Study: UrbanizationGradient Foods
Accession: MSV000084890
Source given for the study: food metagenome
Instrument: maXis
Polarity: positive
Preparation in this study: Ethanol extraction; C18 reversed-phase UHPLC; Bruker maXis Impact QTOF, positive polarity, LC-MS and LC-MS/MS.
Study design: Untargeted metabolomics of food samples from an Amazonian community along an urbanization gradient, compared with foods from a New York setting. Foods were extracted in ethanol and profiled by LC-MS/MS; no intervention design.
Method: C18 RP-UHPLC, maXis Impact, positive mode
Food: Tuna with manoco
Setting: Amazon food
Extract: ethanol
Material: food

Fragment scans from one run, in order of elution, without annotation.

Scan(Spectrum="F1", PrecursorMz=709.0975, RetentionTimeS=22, mass=np.array([622.0293,88.0760,623.0311,540.0038,291.0717]), i=np.array([100,19,16,3,3]))

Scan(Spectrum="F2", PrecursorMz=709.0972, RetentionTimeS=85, mass=np.array([622.0254,623.0307,88.0742,477.9911,540.0010]), i=np.array([100,21,13,7,6]))

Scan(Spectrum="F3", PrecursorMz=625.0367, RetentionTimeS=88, mass=np.array([622.0286,623.0312,540.0056,477.9892,558.0165,393.9702,455.9872,475.9946]), i=np.array([100,20,11,4,4,2,2,2]))

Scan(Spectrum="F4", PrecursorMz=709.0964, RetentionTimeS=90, mass=np.array([622.0323,88.0767,623.0292,705.9747,624.0269,418.9610]), i=np.array([100,13,13,7,6,5]))

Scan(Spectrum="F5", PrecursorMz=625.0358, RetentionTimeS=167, mass=np.array([622.0290,623.0321,540.0062,477.9894,558.0170,393.9702,475.9948,455.9879]), i=np.array([100,20,12,4,4,3,3,2]))

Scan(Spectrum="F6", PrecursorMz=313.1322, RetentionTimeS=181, mass=np.array([152.0272,226.0651,180.0206,110.0707,130.0319,153.0301,107.0869,154.0242,198.0698,130.9985]), i=np.array([100,50,18,13,12,12,8,8,7,6]))

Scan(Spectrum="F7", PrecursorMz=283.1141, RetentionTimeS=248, mass=np.array([197.0383,169.0426,198.0377,171.0357,123.0800,199.0379,193.0836,170.0478,111.0765,134.0712]), i=np.array([100,35,16,8,7,7,6,5,5,5]))

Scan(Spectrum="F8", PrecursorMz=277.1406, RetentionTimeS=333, mass=np.array([201.0464,219.0579,202.0497,149.0226,173.0527,171.0355,150.0284,174.0559,139.0048,167.9955]), i=np.array([100,15,13,11,9,6,4,4,3,3]))

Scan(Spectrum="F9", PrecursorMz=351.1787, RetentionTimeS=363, mass=np.array([188.0937,349.1994,97.0647,163.1120,189.0966,351.1763,349.1651,181.0844,164.0337,235.1389]), i=np.array([100,13,9,9,8,8,7,6,6,6]))

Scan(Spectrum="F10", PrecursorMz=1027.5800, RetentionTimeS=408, mass=np.array([526.2939,385.2743,502.2952,361.2738,184.0727,527.2986,503.2972,508.2814,568.3401,484.2830]), i=np.array([100,72,67,53,35,34,27,26,22,18]))

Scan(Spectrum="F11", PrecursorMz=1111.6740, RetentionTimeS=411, mass=np.array([568.3411,544.3408,184.0735,569.3442,104.1073,545.3441,1111.6744,590.3225,546.3485,570.3474]), i=np.array([100,93,55,35,29,28,21,13,8,6]))

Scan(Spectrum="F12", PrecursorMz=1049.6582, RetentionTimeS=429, mass=np.array([570.3565,571.3602,184.0734,104.1070,572.3622,552.3431,592.3389,185.0770]), i=np.array([100,33,23,12,6,4,2,2]))

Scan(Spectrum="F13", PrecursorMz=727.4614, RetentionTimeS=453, mass=np.array([727.4615,123.0415,209.0804,351.1790,184.0742,223.0962,311.1454,179.0677,197.0779,237.1126]), i=np.array([100,2,1,1,1,1,1,1,1,1]))

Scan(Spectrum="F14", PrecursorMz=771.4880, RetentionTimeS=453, mass=np.array([771.4877,184.0735,185.0779]), i=np.array([100,86,3]))

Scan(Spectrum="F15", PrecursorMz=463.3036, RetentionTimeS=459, mass=np.array([463.3037,390.3121,391.3163,337.1627,344.3061,461.3197,199.0946,338.1713,186.0859,171.0616]), i=np.array([100,10,4,2,2,1,1,1,1,1]))

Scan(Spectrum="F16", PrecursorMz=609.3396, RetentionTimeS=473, mass=np.array([609.3398,336.3010,337.3048,323.1444,123.0433,237.1108,267.1266,338.3061,358.2813,121.0640]), i=np.array([100,33,10,3,3,2,2,2,2,2]))

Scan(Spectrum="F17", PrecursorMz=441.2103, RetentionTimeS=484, mass=np.array([114.0666,123.0416,209.0808,184.0743,137.0551,179.0681,311.1458,237.1072,319.1929,121.0633]), i=np.array([100,21,15,14,13,11,11,10,9,9]))

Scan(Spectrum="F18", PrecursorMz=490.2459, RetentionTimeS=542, mass=np.array([167.9939,169.9882,168.9963,472.2377,95.0864,197.0783,123.0418,123.0815,209.0762,181.0836]), i=np.array([100,11,11,9,7,6,5,5,4,4]))

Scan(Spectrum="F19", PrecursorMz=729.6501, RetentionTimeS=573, mass=np.array([376.3192,377.3231,184.0735,354.3368,591.5728,378.3248,355.3417]), i=np.array([100,24,11,9,5,4,2]))

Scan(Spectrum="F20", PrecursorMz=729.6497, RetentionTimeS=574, mass=np.array([376.3193,184.0731,354.3373,377.3234,591.5718,355.3409,592.5773,123.0427,378.3257,209.0789]), i=np.array([100,49,33,30,27,7,7,4,4,3]))

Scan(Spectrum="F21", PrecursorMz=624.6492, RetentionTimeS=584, mass=np.array([312.3270,313.3302,622.0299,623.0333,314.3331]), i=np.array([100,22,16,3,2]))

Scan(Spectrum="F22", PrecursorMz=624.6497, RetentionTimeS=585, mass=np.array([312.3269,313.3302,622.0300,623.0331,540.0070,314.3334]), i=np.array([100,22,20,4,3,3]))

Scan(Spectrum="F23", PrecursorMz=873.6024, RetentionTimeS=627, mass=np.array([873.6035,691.4677,815.4680,679.4617,447.2950,184.0726,621.4246,117.0903,175.1324,505.3343]), i=np.array([100,3,2,2,2,2,2,2,2,2]))

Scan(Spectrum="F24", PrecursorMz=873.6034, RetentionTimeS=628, mass=np.array([873.6028,691.4677,123.0420,563.3741,447.2944,737.5071,815.4609,621.4209,871.6270,389.2575]), i=np.array([100,2,2,2,1,1,1,1,1,1]))

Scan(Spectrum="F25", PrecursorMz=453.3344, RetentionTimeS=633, mass=np.array([187.0368,453.3318,188.0406,209.0798,123.0407,193.0838,237.1105,109.1017,251.1252,451.2369]), i=np.array([100,13,12,10,7,4,4,4,4,3]))

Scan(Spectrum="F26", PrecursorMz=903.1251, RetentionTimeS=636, mass=np.array([903.1263,447.2935,123.0423,737.5048,603.5265,901.6157,679.4698,795.5407,197.0786,621.4114]), i=np.array([100,2,2,2,2,2,2,1,1,1]))

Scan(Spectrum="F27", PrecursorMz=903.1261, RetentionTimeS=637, mass=np.array([903.1255,901.6169,389.2549,563.3738,737.5012,447.2956,621.4117,505.3391,603.5385,853.5809]), i=np.array([100,2,2,2,2,2,1,1,1,1]))

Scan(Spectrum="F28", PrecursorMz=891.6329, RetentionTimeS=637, mass=np.array([117.0907,447.2931,505.3347,175.1326,389.2535,563.3762,679.4623,737.5056,621.4183,795.5482]), i=np.array([100,87,82,82,73,73,72,70,56,51]))

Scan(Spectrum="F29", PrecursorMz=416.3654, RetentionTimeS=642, mass=np.array([151.0754,416.3662,150.0677,191.1072,152.0806,177.0918,123.0808,153.0547,205.1229,192.1099]), i=np.array([100,25,21,20,14,8,5,4,3,3]))

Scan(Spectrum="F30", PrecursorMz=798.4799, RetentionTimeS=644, mass=np.array([167.9937,184.0735,780.4702,337.2751,798.4814,781.4711,168.9968,169.9900,613.4825,259.2042]), i=np.array([100,71,23,17,16,12,11,9,7,5]))

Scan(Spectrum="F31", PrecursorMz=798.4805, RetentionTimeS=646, mass=np.array([167.9939,184.0737,780.4710,337.2743,798.4819,781.4717,168.9952,169.9890,351.2546,259.2055]), i=np.array([100,68,21,18,18,14,10,8,6,5]))

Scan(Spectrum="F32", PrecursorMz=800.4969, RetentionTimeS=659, mass=np.array([167.9938,184.0736,782.4862,800.4964,783.4901,337.2747,168.9950,169.9897,784.4907,279.2335]), i=np.array([100,32,22,15,14,12,10,10,5,4]))

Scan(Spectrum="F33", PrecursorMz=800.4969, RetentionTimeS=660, mass=np.array([167.9937,782.4850,184.0737,800.4951,783.4881,168.9961,337.2747,169.9903,784.4904,279.2316]), i=np.array([100,26,25,17,13,11,10,8,6,4]))

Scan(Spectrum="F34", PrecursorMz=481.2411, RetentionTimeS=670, mass=np.array([479.2801,123.0418,237.1094,181.0845,224.1179,235.1309,225.1249,251.1243,123.1184,193.0834]), i=np.array([100,49,46,44,42,30,29,28,28,27]))

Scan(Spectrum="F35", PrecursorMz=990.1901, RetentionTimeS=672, mass=np.array([990.1888,737.5092,563.3806,988.6714,99.0817,175.1321,117.0928,679.4601,621.4180,505.3319]), i=np.array([100,3,2,2,2,2,2,2,2,2]))

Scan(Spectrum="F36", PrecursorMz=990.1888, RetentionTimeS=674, mass=np.array([990.1892,175.1331,795.5317,737.5055,563.3730,389.2507,621.4223,157.1018,505.3360,796.5497]), i=np.array([100,2,2,2,2,2,2,1,1,1]))

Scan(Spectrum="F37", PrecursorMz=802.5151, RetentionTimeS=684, mass=np.array([167.9934,184.0737,784.5079,802.5125,339.2896,169.9896,785.5059,264.2675,385.1799,123.0427]), i=np.array([100,50,22,18,15,11,11,6,6,6]))

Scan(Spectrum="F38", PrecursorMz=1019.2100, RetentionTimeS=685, mass=np.array([1019.2113,233.1747,853.5923,795.5402,796.5507,505.3409,157.1230,175.1325,1017.6814,1016.2137]), i=np.array([100,2,2,2,2,2,2,2,2,2]))

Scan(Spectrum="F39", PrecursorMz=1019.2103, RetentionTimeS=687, mass=np.array([1019.2098,679.4651,563.3849,737.4952,622.4240,505.3321,157.1031,853.5881,621.4151,117.0904]), i=np.array([100,3,3,2,2,2,2,2,2,2]))

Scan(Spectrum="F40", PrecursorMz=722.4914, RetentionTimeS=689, mass=np.array([551.3290,607.3918,495.2668,663.4542,608.3951,552.3318,664.4583,496.2720,685.4375,439.2051]), i=np.array([100,98,82,72,41,38,34,25,17,16]))

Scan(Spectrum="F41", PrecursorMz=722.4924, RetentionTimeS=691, mass=np.array([551.3297,607.3925,495.2672,663.4540,608.3953,552.3330,664.4583,496.2711,685.4369,439.2045]), i=np.array([100,97,86,72,41,37,35,26,20,15]))

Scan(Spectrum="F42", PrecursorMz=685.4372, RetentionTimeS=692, mass=np.array([685.4369]), i=np.array([100]))

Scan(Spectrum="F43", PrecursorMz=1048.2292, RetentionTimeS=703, mass=np.array([1048.2302,175.1328,853.5956,622.0373,1027.7211,795.5471,679.4538,737.4995,117.0902,621.4224]), i=np.array([100,4,3,3,3,2,2,2,2,2]))

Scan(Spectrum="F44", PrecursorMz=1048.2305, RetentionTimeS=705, mass=np.array([1048.2321,853.5873,621.4122,737.5132,505.3336,911.6407,622.0292,447.2953,1045.2605,1046.7286]), i=np.array([100,3,2,2,2,2,2,2,2,2]))

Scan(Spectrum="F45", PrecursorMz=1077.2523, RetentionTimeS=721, mass=np.array([1077.2495,447.2931,738.5259,795.5450,622.0302,970.6865,1075.4375]), i=np.array([100,3,3,3,2,2,2]))

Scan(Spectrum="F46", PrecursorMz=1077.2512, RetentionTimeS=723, mass=np.array([1077.2528,233.1716,97.0674,157.1217,447.2963]), i=np.array([100,3,3,2,2]))

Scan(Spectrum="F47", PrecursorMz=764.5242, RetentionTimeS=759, mass=np.array([764.5275,184.0733,197.0786,255.1183,369.1934,137.0591,209.0750,399.1987,123.0418,397.1788]), i=np.array([100,30,6,5,4,3,3,3,3,3]))

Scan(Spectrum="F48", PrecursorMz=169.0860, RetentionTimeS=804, mass=np.array([84.9607,123.0795,72.9375,113.9663,139.0082,96.9384,135.0127,131.9720,90.9037,85.9436]), i=np.array([100,32,16,13,11,9,8,6,6,6]))
